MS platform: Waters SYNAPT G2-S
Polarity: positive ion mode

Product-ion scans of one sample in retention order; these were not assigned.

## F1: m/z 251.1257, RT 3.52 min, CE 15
Product m/z	Abund
103.0232	48
107.0854	79
109.1017	46
133.0665	44
136.9306	100
136.9918	54
149.0526	77
149.9109	52
150.9072	77
152.9082	65
161.0742	52
165.0514	48
165.0674	85
166.0241	58
168.0573	71
174.0691	65
175.0808	54
175.9934	54
176.0290	42
178.9109	67
186.0930	46
189.0588	44
191.0032	46
195.0632	42
196.1192	60
205.0676	56
206.0942	42
207.0598	44

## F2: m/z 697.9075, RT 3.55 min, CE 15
Product m/z	Abund
159.0929	68
169.0617	48
176.0563	44
192.1635	75
259.1620	46
343.0468	36
373.2109	49
478.1513	45
497.2710	43
505.2080	41
523.2327	46
528.4117	43
548.7087	43
579.2139	55
593.6306	99
607.1141	41
631.8964	45
633.2972	100
646.7087	67
647.7439	53
649.6061	37
666.3965	58
669.7410	46
675.8859	70
680.9068	43
689.0972	74
693.1100	57
693.3040	59

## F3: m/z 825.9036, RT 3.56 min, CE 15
Product m/z	Abund
155.0472	38
175.0835	36
193.7757	28
215.1425	100
216.1457	54
235.2215	34
318.0066	32
339.8550	39
349.1635	28
408.1433	29
420.2036	36
430.9974	31
445.4775	32
513.1771	40
523.9044	100
542.7401	47
572.2527	44
582.2592	41
656.3652	32
662.3123	38
674.2484	33
680.3710	29
691.0314	46
718.4695	36
719.8390	39
760.8577	65
780.9117	61
796.3301	30

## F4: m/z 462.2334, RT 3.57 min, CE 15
Product m/z	Abund
107.0831	7
117.0362	11
123.0433	10
124.0787	8
127.0046	10
135.0419	7
135.0830	9
153.0195	100
160.0789	8
163.0401	30
178.9837	7
179.0350	7
202.0988	8
203.0709	12
247.0485	7
271.0591	8
287.0933	39
287.1234	7
287.1527	8
289.0710	51
297.1248	10
305.0014	7
313.0705	9
355.8954	9
371.8460	8
383.1353	7
405.2122	13
462.2340	82

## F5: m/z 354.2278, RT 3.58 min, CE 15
Product m/z	Abund
103.0540	18
118.0750	17
128.0720	100
129.0695	26
133.9808	24
134.0607	37
141.0560	22
142.0344	36
152.0038	27
154.0031	27
157.1041	17
165.1327	17
168.0092	17
175.9919	24
188.1068	18
194.1232	27
205.1364	18
208.0926	37
210.0234	17
224.1497	26
226.0173	16
240.0820	17
244.1421	17
251.8311	17
270.0721	18
290.1765	65
327.1231	23
336.1779	39

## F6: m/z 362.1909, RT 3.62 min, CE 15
Product m/z	Abund
107.0863	30
124.0755	36
138.0359	32
149.0591	36
153.0700	45
155.0679	37
161.0992	33
165.0633	46
178.8934	30
180.1039	36
193.9025	33
197.9691	29
217.1717	29
222.0689	65
224.0392	29
228.9808	60
232.8927	42
244.1015	100
249.0022	34
255.0764	64
257.1305	28
281.0486	28
292.1081	30
294.9659	35
302.1482	35
319.3002	32
356.0499	48
362.1920	46

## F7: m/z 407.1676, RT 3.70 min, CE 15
Product m/z	Abund
105.0693	19
124.9897	22
127.1304	18
135.0504	19
143.0883	25
145.1042	19
147.0828	51
171.0975	16
182.1111	18
188.0772	25
189.0976	28
193.0360	16
196.0731	34
200.0230	19
206.1194	25
214.0139	22
215.1152	23
227.0871	16
229.0738	23
229.1248	22
231.1331	91
231.1382	100
232.0966	16
233.0413	34
235.0625	31
255.0782	28
303.1197	23
317.2139	24

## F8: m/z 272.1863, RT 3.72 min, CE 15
Product m/z	Abund
123.0254	76
127.0427	40
128.8933	42
141.0675	55
148.9911	65
149.9185	45
152.0372	48
157.0772	53
161.0624	42
163.0701	45
172.8611	53
176.9656	42
180.0773	50
184.0892	63
185.0976	73
191.1078	48
193.9663	82
200.0933	76
201.0989	53
203.0707	60
215.1245	47
220.1717	85
227.0492	100
227.1193	42
235.0255	52
238.1841	61
249.7747	69
256.1922	48

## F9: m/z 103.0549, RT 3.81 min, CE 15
Product m/z	Abund
102.0477	61
103.0414	19
103.0536	100
103.1272	48

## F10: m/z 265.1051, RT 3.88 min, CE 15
Product m/z	Abund
105.0693	66
106.0146	40
109.0650	73
120.0886	46
123.0584	38
126.9711	45
131.0897	47
133.0643	35
135.9152	29
136.9710	44
145.1005	45
148.9247	30
159.0803	31
160.8882	39
161.0657	31
165.0546	53
168.0922	42
188.8473	35
189.0712	38
197.0291	45
203.8952	39
209.1325	53
221.8808	38
229.0185	31
229.1790	100
242.2690	38
251.9697	31
257.8582	69

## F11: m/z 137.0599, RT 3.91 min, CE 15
Product m/z	Abund
110.0007	100

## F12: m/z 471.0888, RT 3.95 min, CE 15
Product m/z	Abund
120.0807	62
123.0553	100
135.0503	41
165.0154	38
169.0351	39
169.0620	60
173.0958	46
180.1021	76
199.0249	41
217.0521	62
229.0552	38
248.0321	46
295.1897	37
297.1113	37
297.1645	81
297.1700	93
305.1821	39
311.9075	59
315.0622	43
344.6897	40
351.1960	42
352.0012	50
385.3356	41
398.1088	41
415.1235	57
425.7307	49
443.8616	45
471.0909	99

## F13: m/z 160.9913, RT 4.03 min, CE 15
Product m/z	Abund
115.0545	28
115.0616	48
131.0471	45
131.0880	100
133.0663	62
143.0848	46
150.0574	44
154.0323	42

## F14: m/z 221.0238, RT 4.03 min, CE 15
Product m/z	Abund
103.0117	68
115.0404	58
117.0005	46
117.0700	37
120.0877	68
120.9217	46
123.0775	95
128.0595	63
130.0816	76
133.1018	51
134.0995	100
135.0459	59
138.9644	46
139.0059	46
146.0875	80
151.9906	54
163.1157	85
166.0796	49
167.0871	51
179.1060	73
184.0704	54
187.0735	49
190.0683	41
197.0988	98
202.9815	46
203.0349	68

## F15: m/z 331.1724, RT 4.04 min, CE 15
Product m/z	Abund
118.0676	4
129.0668	3
137.0585	3
140.0097	3
142.0680	3
146.0658	3
152.0721	3
156.9119	7
159.0926	5
159.9968	3
178.0832	3
188.0725	5
199.0344	3
199.0867	3
199.1479	3
202.0872	3
203.1430	5
230.9734	3
246.0035	3
249.8338	4
250.0815	3
250.9861	4
254.0871	3
267.1761	4
269.1165	3
273.1652	17
315.1323	6
331.1728	100

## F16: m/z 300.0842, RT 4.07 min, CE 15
Product m/z	Abund
110.9748	85
115.0569	59
136.1264	68
137.1078	64
139.0426	64
140.0259	54
151.9621	70
160.8202	94
161.1428	49
163.0774	64
165.0375	49
167.0711	57
168.0803	54
188.9993	51
199.0991	54
199.9895	81
220.1952	59
227.0721	71
227.1472	57
228.0916	75
239.0863	59
240.0919	81
244.1202	49
248.2335	57
255.1158	54
260.2150	58
271.1395	100
273.1468	62

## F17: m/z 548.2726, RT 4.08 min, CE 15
Product m/z	Abund
107.0528	10
126.0958	8
129.0653	18
132.0820	14
142.8612	8
160.0759	76
169.0611	42
178.0858	27
181.0620	10
185.0256	9
220.0744	15
220.0971	73
221.0983	17
236.9833	10
244.0934	18
246.1010	13
256.0382	10
295.1298	16
345.1798	15
356.0248	9
373.1965	100
373.2333	26
374.1946	19
374.2031	26
414.3174	10
418.8729	9
434.3336	13
548.2750	28

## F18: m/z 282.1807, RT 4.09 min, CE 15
Product m/z	Abund
107.0980	27
109.9821	100
110.9769	28
119.0839	34
121.9824	29
122.9910	49
133.0993	32
134.0957	31
134.9870	35
138.9838	30
141.8737	26
141.9729	26
145.1000	28
148.9684	35
150.0546	29
156.0775	35
165.0536	38
167.9755	35
168.9978	43
175.0434	46
177.0892	37
182.0047	29
188.9982	27
191.0384	40
206.0576	27
225.0194	36
226.0861	37
258.9582	25

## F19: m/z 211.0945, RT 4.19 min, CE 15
Product m/z	Abund
112.9915	47
115.0553	86
118.9219	26
121.0670	37
122.9536	76
129.0694	31
131.9526	53
150.9835	25
152.0619	36
158.0809	100
158.0980	41
171.1516	40
184.0833	25
185.0805	34

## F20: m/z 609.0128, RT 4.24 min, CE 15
Product m/z	Abund
120.0804	17
133.9807	22
173.1295	21
175.0652	17
180.1020	100
184.0732	22
203.0565	17
206.0851	26
217.9065	21
237.0777	17
239.0376	20
244.0946	19
248.0897	29
266.9632	19
277.2286	17
295.0217	19
299.1209	22
315.0580	17
391.4650	17
414.1537	20
422.0412	17
427.1075	27
435.2000	16
487.1629	17
520.5710	27
548.1283	24
552.1469	27
569.2774	20

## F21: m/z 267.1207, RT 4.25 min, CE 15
Product m/z	Abund
105.0321	6
105.0677	7
124.0088	17
125.0253	7
125.0982	8
129.0659	9
130.0461	21
130.0508	100
147.0795	17
147.9622	8
150.9154	8
159.1190	8
164.0687	7
166.0714	11
174.0228	9
174.9842	8
179.0852	9
180.0803	6
180.1328	7
181.0576	7
185.0976	6
191.9301	9
194.0828	7
198.9300	6
211.0838	9
227.1843	12
241.1308	8
248.0577	6

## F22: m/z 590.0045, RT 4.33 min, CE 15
Product m/z	Abund
159.1112	50
159.1155	53
180.1021	34
182.0465	29
189.0205	39
193.0174	28
202.1235	30
220.1544	48
224.1012	34
248.0854	29
293.1486	45
319.1218	34
321.0831	69
323.1488	28
363.1736	33
369.1475	53
370.1397	35
384.8998	35
413.0866	32
413.1888	42
416.2675	36
482.2249	40
503.2561	30
511.0523	33
517.7838	34
522.2946	52
543.3309	38
572.9670	100

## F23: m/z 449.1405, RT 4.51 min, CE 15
Product m/z	Abund
113.9437	25
175.1464	23
181.0082	31
181.0640	25
199.0776	31
203.0070	40
203.0721	100
227.0508	36
232.2735	23
235.0963	27
251.1773	29
259.1672	28
262.8643	28
265.0550	25
273.1082	91
274.1131	27
274.1408	30
275.1195	80
275.1294	37
275.1633	37
275.1687	24
277.1766	97
283.1059	50
285.8018	27
313.0966	64
387.7200	37
411.1507	53
446.7506	24

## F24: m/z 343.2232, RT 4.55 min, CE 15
Product m/z	Abund
103.0564	7
108.0449	7
111.9092	5
112.0409	12
116.9035	9
123.0056	7
128.0654	5
136.0986	5
137.0566	6
144.1028	14
168.8793	5
178.0556	5
185.0233	5
185.9759	5
200.9224	7
214.0698	5
225.0915	8
226.2127	7
230.1397	8
249.0434	6
257.8447	9
260.2520	6
263.9004	7
274.0395	6
307.1902	7
324.1320	9
332.9220	8
343.2223	100

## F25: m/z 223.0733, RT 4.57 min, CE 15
Product m/z	Abund
111.9808	59
130.0707	64
136.9899	70
140.9850	48
143.0191	42
143.0815	52
145.0522	79
149.9059	45
152.0640	88
153.8884	58
154.0622	91
165.0681	70
169.0992	67
179.0491	64
186.0637	100
191.0682	70
192.0059	48
195.0677	67
197.1269	70
209.0610	58
212.0776	100

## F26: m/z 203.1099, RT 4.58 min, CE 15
Product m/z	Abund
104.0561	100
107.0500	36
114.0502	34
120.0664	55
129.0706	93
134.0414	32
135.0819	39
141.0694	34
152.0640	41
154.0737	36

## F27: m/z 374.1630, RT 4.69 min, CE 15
Product m/z	Abund
105.0688	44
107.0882	73
117.9348	33
124.1158	60
129.0699	44
131.0855	34
139.0229	30
140.0692	40
143.0884	32
151.0209	34
171.1178	34
173.8295	27
183.0761	34
199.1176	27
201.1056	30
210.0891	32
217.0905	29
222.1501	29
223.1483	50
242.0792	28
270.1733	49
280.1402	57
293.1362	36
310.1487	60
328.1572	44
329.1579	35
356.1549	52
374.1678	100

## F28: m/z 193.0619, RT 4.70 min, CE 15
Product m/z	Abund
112.0595	31
133.1046	100
135.0428	34
150.1270	30
155.0844	25
166.0661	25
181.0273	30

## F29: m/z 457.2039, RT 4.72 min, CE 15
Product m/z	Abund
110.9901	34
140.0683	30
155.9863	47
165.0680	31
184.8539	34
186.0474	51
188.0357	39
202.1266	57
212.1539	32
225.1275	48
240.0820	56
247.0660	32
267.1369	34
281.0356	32
281.1666	53
281.1740	100
282.1762	63
282.2398	43
285.0791	36
306.9950	37
307.9737	32
316.8390	34
327.0941	75
341.1790	30
357.6521	46
375.1080	36
414.3049	53
457.2091	40

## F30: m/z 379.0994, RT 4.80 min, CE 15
Product m/z	Abund
117.0677	31
118.9607	47
160.1138	43
161.0972	100
167.0863	31
174.0991	34
184.9253	30
189.0874	48
195.1105	39
196.1234	64
203.0788	32
205.2116	36
210.1413	32
214.9789	42
218.0512	31
221.9745	30
224.0077	38
231.9737	40
238.1329	39
240.8229	30
241.0727	53
250.9754	51
267.1741	34
274.0108	31
285.1856	29
285.2227	32
343.2320	39
352.1226	30
